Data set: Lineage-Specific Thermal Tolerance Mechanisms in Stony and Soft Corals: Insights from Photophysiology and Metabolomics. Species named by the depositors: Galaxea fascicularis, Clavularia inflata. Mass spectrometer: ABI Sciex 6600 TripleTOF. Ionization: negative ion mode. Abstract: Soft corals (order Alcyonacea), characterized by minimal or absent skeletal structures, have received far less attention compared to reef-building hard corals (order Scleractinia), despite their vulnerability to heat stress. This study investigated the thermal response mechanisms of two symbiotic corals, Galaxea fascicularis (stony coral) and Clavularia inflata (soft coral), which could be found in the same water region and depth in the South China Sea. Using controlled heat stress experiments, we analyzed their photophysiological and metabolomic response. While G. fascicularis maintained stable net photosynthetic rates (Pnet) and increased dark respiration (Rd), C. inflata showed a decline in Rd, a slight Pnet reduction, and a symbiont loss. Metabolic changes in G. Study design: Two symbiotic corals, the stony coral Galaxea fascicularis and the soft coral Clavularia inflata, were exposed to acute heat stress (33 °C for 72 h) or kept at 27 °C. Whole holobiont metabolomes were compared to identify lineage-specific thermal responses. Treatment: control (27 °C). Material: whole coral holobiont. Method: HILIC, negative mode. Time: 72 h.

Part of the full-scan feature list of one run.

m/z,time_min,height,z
374.992,4.23,3.3e4,-
361.013,4.23,1.0e4,1
317.004,4.24,1.2e4,-
332.981,4.24,7.5e3,-
332.146,4.24,4.0e3,1
319.000,4.24,3.5e3,-
375.994,4.26,4.2e3,-
283.028,4.26,3.8e3,1
302.027,4.26,3.7e3,-
532.979,4.26,2.9e3,1
474.991,4.26,2.5e3,-
459.014,4.26,2.3e3,-
343.037,4.27,1.8e4,-
301.026,4.27,9.9e3,-
344.038,4.27,7.3e3,-
345.035,4.27,6.4e3,-
517.002,4.27,5.6e3,1
462.233,4.27,4.6e3,1
303.024,4.27,4.1e3,-
501.024,4.27,3.6e3,-
299.005,4.27,3.0e3,-
378.990,4.27,2.6e3,-
318.006,4.27,2.6e3,-
732.440,4.28,5.4e3,1
346.037,4.28,3.4e3,-
595.343,4.28,2.9e3,-
119.017,4.28,2.3e3,-
372.177,4.29,1.4e4,1
446.065,4.29,7.5e3,1
212.085,4.29,5.0e3,-
76.970,4.29,5.0e3,-
414.109,4.29,3.1e3,-
388.077,4.29,3.0e3,1
404.055,4.29,2.6e3,-
272.099,4.30,2.6e4,1
430.087,4.30,9.7e3,1
246.065,4.30,6.9e3,1
228.055,4.30,2.4e3,-
442.266,4.32,2.8e4,1
444.245,4.32,1.7e4,1
458.259,4.32,7.2e3,1
547.253,4.32,6.3e3,1
428.249,4.32,5.5e3,1
576.348,4.32,4.5e3,1
387.224,4.32,3.7e3,1
357.212,4.32,3.3e3,-
302.171,4.32,2.6e3,-
472.275,4.32,2.6e3,-
559.300,4.32,2.3e3,-
164.071,4.33,2.8e4,1
179.055,4.33,5.5e3,-
343.171,4.33,3.7e3,1
304.097,4.33,3.0e3,-
544.316,4.33,2.9e3,-
147.045,4.33,2.9e3,-
646.389,4.34,9.3e3,-
294.174,4.34,5.9e3,-
998.629,4.34,5.2e3,-
60.017,4.34,3.5e3,-
552.260,4.34,3.2e3,-
247.166,4.35,3.1e4,1
102.056,4.35,1.1e4,1
283.163,4.35,8.9e3,1
116.071,4.35,3.8e3,-
129.681,4.35,3.3e3,-
488.269,4.36,3.2e3,-
1112.722,4.37,2.5e4,1
410.248,4.37,1.2e4,-
919.473,4.37,4.9e3,1
802.397,4.37,4.4e3,-
1036.552,4.37,3.4e3,1
1115.708,4.37,3.1e3,1
568.237,4.37,2.8e3,-
518.260,4.38,1.7e4,1
490.232,4.38,1.2e4,1
597.323,4.39,5.4e3,-
368.147,4.39,2.6e3,-
1153.631,4.39,2.3e3,1
513.302,4.40,9.7e3,1
178.072,4.40,7.5e3,-
318.104,4.40,5.3e3,1
295.150,4.40,4.2e3,-
903.498,4.40,4.0e3,-
685.317,4.40,3.9e3,-
1020.571,4.40,2.4e3,-
669.337,4.40,2.3e3,1
598.354,4.41,1.4e4,1
334.081,4.41,3.9e3,-
428.250,4.42,2.0e4,1
476.217,4.42,5.3e3,1
314.171,4.42,4.5e3,-
138.019,4.42,3.7e3,-
430.230,4.42,2.6e3,-
715.398,4.43,1.2e4,1
220.082,4.43,8.3e3,1
414.236,4.43,6.9e3,1
387.223,4.43,4.6e3,-
310.149,4.43,2.5e3,-
351.176,4.44,2.2e4,1
288.155,4.44,3.2e3,-
